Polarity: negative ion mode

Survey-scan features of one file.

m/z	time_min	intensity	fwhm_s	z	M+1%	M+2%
322.947	0.99	1.1e2	11	-	-	-
216.973	0.99	1.0e2	7	-	-	-
589.911	0.99	7.4e1	10	-	-	-
618.965	0.99	7.1e1	11	-	-	-
260.884	0.99	6.3e1	11	-	-	-
258.887	0.99	5.3e1	8	-	-	-
394.904	0.99	5.1e1	11	-	-	-
392.906	0.99	4.7e1	7	-	-	-
257.885	0.99	4.7e1	10	-	-	-
628.973	1.00	7.6e1	6	-	-	-
304.948	1.00	6.0e1	10	-	-	-
260.889	1.00	6.0e1	13	-	-	-
488.808	1.00	4.6e1	15	-	-	-
213.898	1.02	1.6e2	13	-	-	-
436.666	1.02	5.4e1	8	-	-	-
450.825	1.02	4.8e1	9	-	-	-
622.950	1.02	4.2e1	11	-	-	-
214.897	1.04	1.6e2	13	-	-	-
210.898	1.04	1.4e2	13	-	-	-
406.776	1.04	1.1e2	13	1	29	-
753.846	1.04	7.1e1	13	-	-	-
616.965	1.04	4.9e1	10	-	-	-
286.901	1.04	4.8e1	11	-	-	-
250.936	1.04	4.8e1	11	-	-	-
244.853	1.04	4.5e1	22	-	-	-
625.965	1.05	3.5e2	14	1	25	-
629.959	1.05	7.1e1	12	-	-	-
561.908	1.05	6.1e1	13	-	-	-
747.835	1.05	4.4e1	8	-	-	-
492.819	1.05	4.3e1	7	-	-	-
398.774	1.07	6.8e1	13	-	-	-
752.838	1.07	4.9e1	11	-	-	-
817.889	1.07	4.8e1	8	-	-	-
403.774	1.09	1.3e2	14	-	-	-
218.900	1.09	9.8e1	13	-	-	-
401.771	1.09	8.5e1	13	-	-	-
563.913	1.09	8.3e1	10	-	-	-
561.899	1.09	6.1e1	13	-	-	-
436.357	1.09	6.0e1	9	-	-	-
619.969	1.09	5.4e1	10	-	-	-
362.868	1.09	5.3e1	10	-	-	-
815.899	1.09	4.4e1	10	-	-	-
627.959	1.11	2.2e2	12	-	-	-
402.774	1.11	1.5e2	13	-	-	-
400.774	1.11	1.3e2	15	-	-	-
404.774	1.11	1.2e2	13	-	-	-
406.771	1.11	1.2e2	9	-	-	-
212.898	1.11	8.4e1	13	-	-	-
408.778	1.11	6.9e1	11	-	-	-
262.926	1.11	6.9e1	9	-	-	-
562.908	1.11	5.6e1	10	-	-	-
397.779	1.11	5.6e1	13	-	-	-
463.915	1.11	5.2e1	10	-	-	-
559.898	1.11	4.4e1	10	-	-	-
401.776	1.12	8.9e1	11	-	-	-
324.941	1.12	4.7e1	8	-	-	-
146.893	1.12	4.6e1	33	-	-	-
399.776	1.14	6.2e1	10	-	-	-
378.863	1.14	6.0e1	11	-	-	-
250.939	1.19	5.0e1	10	-	-	-
246.928	1.19	4.8e1	17	-	-	-
643.149	1.22	1.1e2	10	-	-	-
302.776	1.24	5.8e1	10	-	-	-
306.773	1.26	5.5e1	16	-	-	-
423.021	1.28	6.2e2	3	-	-	-
424.014	1.29	6.1e2	3	-	-	-
643.156	1.29	1.8e2	9	-	-	-
422.012	1.31	6.4e2	7	-	-	-
248.933	1.34	6.0e1	29	-	-	-
306.778	1.34	5.7e1	15	-	-	-
248.929	1.41	5.6e1	13	-	-	-
111.004	1.41	5.0e1	9	-	-	-
111.006	1.43	4.3e1	10	-	-	-
685.964	1.45	1.0e2	5	-	-	-
458.781	1.45	4.8e1	12	-	-	-
1121.006	1.46	1.1e2	5	-	-	-
1099.123	1.46	1.0e2	4	-	-	-
462.782	1.46	5.2e1	11	-	-	-
318.893	1.46	4.6e1	7	-	-	-
557.910	1.48	3.9e2	6	1	18	84
895.045	1.48	2.5e2	5	-	-	-
438.379	1.48	2.1e2	7	-	-	-
913.017	1.48	9.4e1	5	-	-	-
927.972	1.48	9.2e1	4	-	-	-
437.037	1.50	3.0e3	6	-	-	-
1366.026	1.50	2.3e3	4	1	50	84
436.354	1.50	2.0e3	5	-	-	-
372.029	1.50	1.3e3	5	1	21	17
928.986	1.50	1.1e3	6	1	38	79
873.067	1.50	8.4e2	4	1	38	36
563.908	1.50	7.7e2	5	-	-	-
439.039	1.50	7.4e2	6	-	-	-
561.909	1.50	5.3e2	5	-	-	-
560.909	1.50	4.5e2	5	-	-	-
562.909	1.50	4.1e2	5	-	-	-
437.537	1.50	4.1e2	7	-	-	-
437.363	1.50	4.0e2	4	-	-	-
515.990	1.50	4.0e2	4	-	-	-
565.912	1.50	3.7e2	5	-	-	-
921.986	1.50	3.4e2	4	-	-	-
